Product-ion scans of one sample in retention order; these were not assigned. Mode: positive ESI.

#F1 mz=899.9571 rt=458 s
- 841.584 77
- 841.918 100
- 842.253 68
- 842.585 37
- 842.922 12
- 843.249 6
- 860.080 5
- 875.942 11
- 876.601 5
- 880.277 12
- 880.611 18
- 880.946 10
- 881.284 5
- 884.371 6
- 896.611 6
- 898.124 8
- 898.376 8
- 899.959 58

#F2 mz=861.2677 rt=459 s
- 268.982 2
- 554.370 3
- 753.522 2
- 815.058 2
- 823.059 4
- 823.305 3
- 823.559 2
- 823.809 2
- 824.064 2
- 841.583 35
- 841.919 37
- 842.253 23
- 842.584 15
- 842.915 6
- 857.591 2
- 859.346 3
- 859.584 6
- 861.266 100

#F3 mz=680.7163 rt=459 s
- 104.956 12
- 172.954 15
- 184.864 10
- 186.971 19
- 214.946 9
- 228.964 10
- 268.981 15
- 519.256 40
- 520.272 9
- 551.330 7
- 554.371 6
- 607.396 6
- 637.184 8
- 663.459 9
- 666.209 12
- 677.469 19
- 678.458 8
- 680.717 100

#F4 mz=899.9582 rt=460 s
- 841.584 84
- 841.919 100
- 842.253 79
- 842.586 51
- 842.921 12
- 843.259 6
- 860.086 5
- 875.939 6
- 876.270 6
- 880.286 8
- 880.613 11
- 880.949 12
- 881.280 6
- 883.870 7
- 884.117 8
- 884.373 7
- 898.379 10
- 899.964 62

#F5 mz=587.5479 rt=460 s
- 64.932 2
- 104.956 6
- 172.953 4
- 175.010 2
- 176.039 5
- 184.864 4
- 186.970 6
- 254.961 1
- 268.980 4
- 284.803 2
- 318.908 2
- 514.462 2
- 519.258 22
- 520.264 8
- 521.264 1
- 529.886 2
- 585.533 1
- 587.547 100

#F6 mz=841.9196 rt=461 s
- 409.260 2
- 438.280 1
- 467.306 1
- 496.322 1
- 525.342 1
- 554.369 1
- 786.535 1
- 801.540 2
- 823.065 1
- 823.307 1
- 823.558 1
- 824.051 1
- 838.066 2
- 838.323 2
- 838.564 2
- 839.293 1
- 839.548 2
- 841.918 100

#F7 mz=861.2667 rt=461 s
- 496.330 2
- 812.309 2
- 812.796 2
- 815.304 2
- 815.550 3
- 815.806 3
- 823.057 3
- 823.311 6
- 823.555 2
- 841.584 24
- 841.917 32
- 842.253 23
- 842.587 13
- 842.924 5
- 843.262 2
- 859.334 3
- 859.581 6
- 861.266 100

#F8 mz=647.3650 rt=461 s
- 104.957 2
- 172.951 2
- 175.008 1
- 176.039 2
- 184.863 5
- 186.969 3
- 228.964 1
- 254.967 2
- 266.877 1
- 268.982 2
- 336.973 1
- 495.253 1
- 645.347 1
- 645.506 1
- 647.366 100

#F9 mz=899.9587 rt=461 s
- 841.584 70
- 841.920 100
- 842.253 70
- 842.587 37
- 842.927 13
- 843.255 5
- 860.089 7
- 875.941 10
- 876.278 8
- 880.280 14
- 880.610 15
- 880.951 9
- 881.279 5
- 883.864 8
- 884.116 7
- 884.365 5
- 898.379 5
- 899.960 59

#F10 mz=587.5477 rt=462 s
- 90.939 1
- 104.956 12
- 123.084 2
- 166.981 2
- 172.953 4
- 176.040 3
- 176.991 2
- 184.864 3
- 186.970 4
- 247.074 1
- 268.978 3
- 339.140 2
- 519.259 20
- 520.263 7
- 585.534 3
- 587.548 100

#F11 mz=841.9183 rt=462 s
- 117.058 1
- 409.257 1
- 438.276 1
- 467.303 1
- 670.448 1
- 797.529 1
- 797.787 1
- 800.800 1
- 801.543 2
- 801.792 2
- 823.060 1
- 823.303 2
- 823.551 2
- 838.072 2
- 838.564 1
- 838.813 1
- 839.547 2
- 841.918 100

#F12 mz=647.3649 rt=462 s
- 104.957 2
- 106.929 1
- 137.025 1
- 175.016 1
- 176.036 1
- 184.866 3
- 186.969 4
- 228.965 2
- 254.965 2
- 266.875 3
- 268.981 1
- 608.423 3
- 644.340 1
- 645.478 2
- 647.364 100

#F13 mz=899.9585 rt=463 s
- 841.584 75
- 841.917 100
- 842.254 78
- 842.585 45
- 842.918 15
- 843.254 5
- 859.833 7
- 860.080 6
- 875.607 7
- 875.942 8
- 876.274 8
- 880.276 14
- 880.615 13
- 880.950 10
- 884.366 6
- 896.351 6
- 898.376 10
- 899.958 65

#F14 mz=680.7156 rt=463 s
- 104.956 10
- 176.037 10
- 184.863 7
- 186.970 21
- 214.944 8
- 228.960 7
- 268.982 13
- 519.258 46
- 520.267 12
- 525.346 11
- 607.390 7
- 662.697 8
- 666.206 7
- 666.453 8
- 677.213 22
- 677.461 17
- 677.712 10
- 680.717 100

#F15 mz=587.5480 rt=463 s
- 90.938 3
- 104.956 11
- 172.954 3
- 175.007 3
- 176.039 3
- 184.864 9
- 186.969 8
- 230.913 2
- 284.797 3
- 519.259 20
- 520.262 11
- 579.914 2
- 585.489 2
- 585.536 3
- 587.546 100

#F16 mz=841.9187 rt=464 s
- 186.099 2
- 409.257 2
- 438.284 2
- 496.324 2
- 797.793 2
- 798.047 2
- 801.050 2
- 801.541 1
- 823.067 1
- 823.309 3
- 823.556 1
- 823.806 2
- 838.072 2
- 838.324 1
- 838.563 2
- 839.304 1
- 839.548 3
- 841.918 100

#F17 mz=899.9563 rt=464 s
- 841.584 75
- 841.918 100
- 842.253 71
- 842.587 38
- 842.926 21
- 875.613 6
- 875.940 16
- 876.277 10
- 880.276 10
- 880.617 16
- 880.948 9
- 881.289 7
- 883.863 9
- 884.118 10
- 884.367 8
- 884.620 6
- 898.379 9
- 899.961 74

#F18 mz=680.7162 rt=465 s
- 104.957 10
- 172.954 7
- 186.972 15
- 228.965 7
- 254.965 14
- 266.873 8
- 268.976 6
- 495.261 12
- 519.255 38
- 520.265 7
- 551.335 6
- 607.389 11
- 637.426 6
- 643.535 7
- 662.948 6
- 666.451 11
- 677.203 8
- 680.714 100

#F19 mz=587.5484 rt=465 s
- 104.956 7
- 123.085 2
- 160.990 2
- 172.951 6
- 176.037 4
- 184.866 6
- 186.971 11
- 226.858 2
- 254.966 2
- 268.982 4
- 519.256 21
- 520.268 5
- 585.441 2
- 585.523 2
- 587.547 100

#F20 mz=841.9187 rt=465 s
- 438.282 1
- 467.300 1
- 467.806 1
- 797.793 2
- 798.051 2
- 801.550 2
- 801.792 1
- 823.308 2
- 823.560 2
- 823.811 2
- 824.057 1
- 838.072 2
- 838.318 2
- 838.562 2
- 838.819 2
- 839.543 1
- 839.795 1
- 841.919 100

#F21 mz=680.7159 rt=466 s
- 104.957 7
- 172.952 12
- 176.041 7
- 186.970 25
- 228.962 8
- 254.964 8
- 268.983 20
- 519.258 39
- 520.261 13
- 551.325 8
- 608.397 7
- 662.454 10
- 665.954 15
- 666.456 8
- 677.208 11
- 677.464 14
- 677.708 7
- 680.716 100

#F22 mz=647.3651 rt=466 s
- 104.955 6
- 162.022 3
- 172.953 3
- 176.045 3
- 184.863 12
- 185.862 3
- 186.972 12
- 228.962 6
- 266.875 7
- 268.981 5
- 587.550 3
- 608.421 24
- 609.441 5
- 610.426 4
- 645.492 5
- 645.551 4
- 647.364 100

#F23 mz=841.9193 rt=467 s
- 438.278 1
- 467.310 2
- 496.335 2
- 505.328 2
- 753.277 2
- 753.521 2
- 797.791 1
- 801.045 2
- 801.297 2
- 801.785 1
- 823.558 4
- 823.811 2
- 838.317 3
- 838.570 2
- 838.816 2
- 839.549 2
- 839.789 2
- 841.918 100

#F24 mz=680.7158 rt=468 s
- 104.957 10
- 186.971 12
- 214.945 6
- 228.963 9
- 268.982 21
- 495.266 7
- 519.258 35
- 520.258 8
- 551.325 8
- 607.397 13
- 608.391 6
- 662.691 7
- 663.460 8
- 665.956 11
- 677.209 8
- 677.458 10
- 677.969 10
- 680.714 100

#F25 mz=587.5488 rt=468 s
- 64.935 2
- 104.957 8
- 172.954 5
- 175.009 2
- 176.040 5
- 184.863 3
- 186.972 15
- 189.947 1
- 228.967 2
- 254.963 2
- 268.985 3
- 318.910 1
- 514.464 1
- 519.258 20
- 520.262 6
- 585.449 4
- 585.525 3
- 587.547 100

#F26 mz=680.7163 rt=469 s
- 104.956 13
- 176.987 9
- 186.970 21
- 228.962 13
- 254.963 9
- 268.982 14
- 380.233 8
- 519.259 31
- 520.256 11
- 551.325 9
- 607.390 10
- 662.699 10
- 663.454 11
- 665.953 11
- 666.450 11
- 677.208 10
- 677.465 18
- 680.716 100

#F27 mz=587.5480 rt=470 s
- 104.956 9
- 162.020 2
- 172.954 2
- 175.009 3
- 176.042 3
- 184.863 6
- 186.972 5
- 254.962 2
- 268.979 3
- 474.311 3
- 514.462 5
- 519.256 21
- 520.265 10
- 530.368 1
- 585.448 5
- 585.537 3
- 587.547 100

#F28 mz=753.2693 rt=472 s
- 186.967 6
- 268.979 6
- 519.258 8
- 608.417 6
- 670.455 5
- 685.439 29
- 686.438 17
- 710.482 6
- 731.992 6
- 732.246 6
- 736.003 7
- 738.766 8
- 739.004 7
- 750.009 15
- 750.258 26
- 750.506 13
- 750.763 13
- 753.268 100

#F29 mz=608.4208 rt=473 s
- 90.938 2
- 104.956 8
- 166.984 2
- 176.040 3
- 184.864 4
- 186.971 13
- 210.029 2
- 228.963 6
- 254.968 2
- 268.983 3
- 605.405 2
- 608.420 100

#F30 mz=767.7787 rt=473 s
- 102.090 17
- 186.971 16
- 685.436 100
- 686.439 35
- 687.442 12
- 753.021 16
- 753.266 27
- 753.519 29
- 753.764 21
- 764.275 35
- 764.525 29
- 764.778 31
- 765.012 22
- 765.142 11
- 765.273 16
- 765.517 15
- 766.151 14
- 767.780 65

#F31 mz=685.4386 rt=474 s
- 104.957 1
- 172.953 1
- 186.972 1
- 254.965 1
- 268.983 1
- 519.259 4
- 520.261 1
- 608.414 1
- 685.438 100

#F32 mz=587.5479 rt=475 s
- 104.956 12
- 123.083 2
- 172.954 6
- 175.010 2
- 176.040 5
- 176.989 2
- 184.863 9
- 186.972 13
- 196.970 2
- 254.963 5
- 268.981 5
- 284.805 2
- 449.400 2
- 519.260 33
- 520.259 10
- 585.449 10
- 585.535 3
- 587.549 100

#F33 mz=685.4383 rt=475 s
- 104.955 1
- 186.970 1
- 240.947 1
- 268.980 1
- 519.257 4
- 520.265 1
- 647.362 1
- 666.212 1
- 685.438 100

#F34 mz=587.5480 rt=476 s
- 104.956 9
- 156.967 2
- 172.952 5
- 175.008 2
- 176.039 3
- 176.988 2
- 184.863 4
- 186.973 8
- 254.967 3
- 268.984 3
- 514.452 3
- 519.260 31
- 520.260 9
- 521.265 2
- 585.446 12
- 585.531 3
- 587.548 100

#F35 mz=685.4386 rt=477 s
- 104.959 1
- 176.039 1
- 184.865 1
- 186.971 1
- 268.979 1
- 519.258 3
- 520.264 1
- 685.438 100

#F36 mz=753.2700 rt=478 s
- 186.973 7
- 268.979 6
- 519.260 5
- 685.441 23
- 686.443 13
- 710.484 4
- 732.497 4
- 735.993 4
- 738.509 4
- 739.014 5
- 739.261 6
- 739.502 4
- 750.007 9
- 750.261 16
- 750.516 13
- 750.756 5
- 751.011 8
- 753.270 100

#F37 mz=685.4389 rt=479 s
- 104.956 1
- 186.970 2
- 268.984 1
- 519.256 3
- 520.259 1
- 647.367 1
- 685.438 100

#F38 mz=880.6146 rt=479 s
- 268.984 4
- 837.813 4
- 838.068 4
- 838.309 4
- 860.086 4
- 860.590 6
- 860.931 41
- 861.267 51
- 861.599 35
- 861.939 14
- 862.268 11
- 876.278 3
- 876.611 6
- 876.945 5
- 877.284 3
- 878.097 5
- 878.343 3
- 880.613 100

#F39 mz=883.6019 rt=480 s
- 268.978 4
- 841.585 5
- 841.914 5
- 860.932 49
- 861.266 66
- 861.600 50
- 861.936 25
- 862.269 10
- 862.600 4
- 879.946 11
- 880.278 76
- 880.615 100
- 880.948 71
- 881.104 5
- 881.282 51
- 881.361 5
- 881.613 20
- 881.953 9

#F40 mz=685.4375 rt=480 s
- 104.956 1
- 186.970 2
- 268.983 1
- 519.259 3
- 520.264 1
- 685.437 100

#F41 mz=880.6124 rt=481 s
- 496.327 4
- 834.555 4
- 837.820 7
- 838.075 3
- 838.568 3
- 841.584 3
- 841.927 4
- 848.567 3
- 860.596 3
- 860.930 47
- 861.265 49
- 861.600 38
- 861.932 22
- 862.262 9
- 863.589 4
- 876.615 8
- 876.939 5
- 880.611 100

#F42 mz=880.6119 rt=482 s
- 409.259 4
- 753.516 4
- 837.566 5
- 837.829 7
- 838.074 4
- 838.574 4
- 860.081 4
- 860.933 39
- 861.265 49
- 861.604 36
- 861.935 19
- 862.268 8
- 876.611 6
- 876.943 10
- 877.277 4
- 878.342 5
- 878.594 4
- 880.612 100

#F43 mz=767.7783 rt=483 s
- 102.091 9
- 519.264 10
- 685.439 100
- 686.442 44
- 687.445 15
- 727.982 9
- 753.020 30
- 753.267 29
- 753.520 36
- 753.767 17
- 764.029 17
- 764.276 40
- 764.527 46
- 764.771 56
- 765.023 42
- 765.277 17
- 765.524 11
- 767.775 71

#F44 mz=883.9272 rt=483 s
- 838.068 5
- 841.917 5
- 860.597 4
- 860.931 48
- 861.265 63
- 861.598 36
- 861.936 19
- 862.265 8
- 862.603 3
- 869.355 4
- 869.611 4
- 879.940 3
- 880.276 61
- 880.612 100
- 880.949 71
- 881.284 43
- 881.613 22
- 881.947 10

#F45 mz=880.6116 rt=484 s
- 583.388 3
- 753.519 3
- 837.815 7
- 838.074 5
- 838.323 4
- 841.578 3
- 860.931 39
- 861.264 49
- 861.600 34
- 861.934 16
- 862.266 5
- 862.593 4
- 876.610 7
- 876.945 6
- 877.583 3
- 878.087 3
- 878.344 3
- 880.612 100

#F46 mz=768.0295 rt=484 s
- 519.256 8
- 685.438 100
- 686.440 41
- 687.437 11
- 750.260 8
- 750.507 8
- 753.015 33
- 753.265 38
- 753.520 25
- 753.769 15
- 754.021 15
- 764.269 16
- 764.521 44
- 764.774 33
- 765.022 34
- 765.274 12
- 765.519 19
- 768.030 67

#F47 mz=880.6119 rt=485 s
- 254.965 3
- 795.544 3
- 837.572 5
- 837.825 6
- 838.067 5
- 838.317 4
- 841.576 4
- 860.930 43
- 861.264 55
- 861.598 35
- 861.936 19
- 862.274 6
- 862.605 4
- 876.270 4
- 876.605 6
- 876.944 8
- 878.339 3
- 880.612 100

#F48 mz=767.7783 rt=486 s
- 102.092 13
- 685.437 100
- 686.440 56
- 687.447 14
- 728.241 12
- 728.477 11
- 753.018 31
- 753.269 35
- 753.518 22
- 753.765 38
- 754.015 16
- 764.279 34
- 764.521 64
- 764.770 49
- 765.020 19
- 765.267 20
- 765.525 17
- 767.782 98

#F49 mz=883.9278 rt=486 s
- 837.570 4
- 837.822 5
- 838.071 8
- 841.579 4
- 860.600 3
- 860.932 46
- 861.264 67
- 861.600 47
- 861.936 20
- 862.271 9
- 879.938 5
- 880.278 54
- 880.613 100
- 880.947 59
- 881.280 38
- 881.348 5
- 881.615 20
- 881.954 7

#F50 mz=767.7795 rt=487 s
- 102.091 9
- 268.980 11
- 685.437 100
- 686.442 35
- 721.238 8
- 753.018 22
- 753.269 39
- 753.517 36
- 753.769 27
- 754.024 10
- 764.025 10
- 764.274 36
- 764.528 37
- 764.772 34
- 765.023 26
- 765.272 19
- 765.519 10
- 767.778 67

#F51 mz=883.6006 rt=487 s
- 837.821 5
- 838.070 5
- 860.930 47
- 861.266 65
- 861.600 46
- 861.932 31
- 862.265 12
- 862.593 4
- 869.347 4
- 879.608 4
- 879.937 10
- 880.277 76
- 880.612 100
- 880.947 75
- 881.279 37
- 881.615 22
- 881.948 7
- 883.612 8

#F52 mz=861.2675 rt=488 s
- 409.260 1
- 438.281 1
- 467.306 2
- 467.803 1
- 496.323 2
- 525.349 2
- 525.851 1
- 815.562 1
- 815.811 1
- 816.059 1
- 816.559 1
- 841.580 2
- 841.920 2
- 842.247 2
- 857.810 1
- 859.339 1
- 859.587 2
- 861.268 100

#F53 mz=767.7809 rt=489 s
- 102.091 12
- 186.972 5
- 519.261 4
- 685.437 100
- 686.442 40
- 687.443 9
- 753.018 14
- 753.274 21
- 753.517 25
- 753.772 14
- 764.024 7
- 764.277 13
- 764.521 17
- 764.775 28
- 765.022 20
- 765.276 9
- 765.524 9
- 767.780 40

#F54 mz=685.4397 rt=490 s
- 519.260 1
- 685.439 100

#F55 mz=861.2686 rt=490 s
- 409.264 2
- 438.285 2
- 467.306 2
- 496.332 1
- 554.365 1
- 554.875 1
- 583.890 1
- 641.437 1
- 815.562 1
- 823.061 1
- 823.565 1
- 841.584 2
- 841.920 2
- 842.259 2
- 859.084 1
- 859.348 1
- 859.599 2
- 861.268 100

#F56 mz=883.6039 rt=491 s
- 217.083 3
- 860.935 46
- 861.269 58
- 861.604 50
- 861.936 26
- 862.272 8
- 862.612 3
- 879.621 3
- 879.946 12
- 880.279 76
- 880.613 100
- 880.951 90
- 881.284 42
- 881.618 19
- 881.854 3
- 881.956 8

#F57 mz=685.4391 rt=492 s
- 685.439 100

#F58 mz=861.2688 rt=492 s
- 186.101 1
- 438.283 3
- 447.285 1
- 467.304 2
- 496.329 2
- 505.334 1
- 525.349 1
- 525.848 1
- 583.389 1
- 670.455 1
- 737.507 1
- 816.559 1
- 841.577 2
- 841.920 2
- 857.568 1
- 859.350 1
- 859.584 1
- 861.267 100

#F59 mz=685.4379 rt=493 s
- 685.438 100

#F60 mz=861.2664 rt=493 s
- 157.074 1
- 389.244 1
- 409.756 1
- 438.284 1
- 467.304 1
- 496.326 1
- 525.846 1
- 554.366 1
- 554.866 1
- 583.391 1
- 685.443 1
- 841.577 2
- 841.910 1
- 842.253 1
- 853.593 1
- 859.343 1
- 859.586 2
- 861.267 100

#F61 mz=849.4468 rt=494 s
- 104.956 3
- 186.970 4
- 685.437 100
- 686.441 42
- 687.446 11

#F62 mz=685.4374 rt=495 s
- 685.437 100

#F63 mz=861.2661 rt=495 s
- 389.240 1
- 409.261 1
- 438.281 2
- 467.304 1
- 496.331 1
- 525.347 1
- 525.850 1
- 583.893 1
- 612.402 1
- 679.459 1
- 685.437 2
- 686.447 1
- 815.562 1
- 838.570 1
- 841.581 1
- 841.922 2
- 859.579 2
- 861.266 100

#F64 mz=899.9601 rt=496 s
- 172.954 5
- 240.947 7
- 685.441 4
- 841.579 5
- 841.923 7
- 861.262 6
- 875.930 4
- 876.280 6
- 876.612 5
- 880.277 14
- 880.613 17
- 880.953 8
- 881.280 6
- 883.863 6
- 884.362 5
- 895.954 4
- 898.368 7
- 899.959 100

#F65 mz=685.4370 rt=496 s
- 685.437 100

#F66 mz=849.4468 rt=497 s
- 104.956 3
- 685.436 100
- 686.439 47
- 687.442 10

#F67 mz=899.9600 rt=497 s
- 172.952 8
- 240.948 7
- 685.431 8
- 841.584 4
- 861.259 5
- 870.596 4
- 875.614 4
- 875.943 8
- 876.279 4
- 880.276 16
- 880.610 17
- 880.947 8
- 881.277 8
- 883.870 6
- 884.119 7
- 898.110 5
- 898.371 6
- 899.960 100

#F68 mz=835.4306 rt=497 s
- 685.438 100
- 686.439 46
- 687.442 11

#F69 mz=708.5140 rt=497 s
- 383.128 4
- 439.198 21
- 440.202 5
- 495.262 84
- 496.265 24
- 551.327 100
- 552.330 40
- 553.338 10
- 607.389 77
- 608.395 30
- 609.389 7
- 663.456 39
- 664.458 33
- 665.467 5
- 706.230 6
- 706.476 5
- 706.729 4
- 707.004 6

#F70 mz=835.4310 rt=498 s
- 685.437 100
- 686.441 50
- 687.445 13

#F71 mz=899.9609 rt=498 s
- 172.952 9
- 240.949 11
- 685.442 6
- 841.911 4
- 860.924 4
- 861.258 5
- 861.597 5
- 875.609 5
- 875.938 6
- 879.940 4
- 880.277 13
- 880.615 15
- 880.947 10
- 884.111 5
- 895.948 5
- 898.128 5
- 898.382 8
- 899.961 100

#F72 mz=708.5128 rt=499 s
- 439.197 20
- 495.261 98
- 496.262 33
- 497.265 6
- 551.326 100
- 552.329 39
- 553.331 6
- 607.392 73
- 608.393 32
- 609.394 8
- 663.453 45
- 664.458 18
- 665.458 4
- 705.377 3
- 705.982 5
- 706.237 4
- 706.489 4

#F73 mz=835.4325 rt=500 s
- 685.438 100
- 686.441 43
- 687.444 12

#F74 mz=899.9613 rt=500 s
- 172.954 10
- 240.948 15
- 525.352 3
- 641.427 4
- 685.437 7
- 841.922 4
- 860.933 5
- 861.259 6
- 876.276 7
- 880.278 15
- 880.610 17
- 880.945 10
- 881.283 4
- 883.861 5
- 897.826 4
- 898.127 8
- 898.376 9
- 899.963 100

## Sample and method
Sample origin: Paenibacillus
Instrument: impact HD
Sample: material: bacterial culture extract; medium: Nutrient Broth; time: 96 h
Project: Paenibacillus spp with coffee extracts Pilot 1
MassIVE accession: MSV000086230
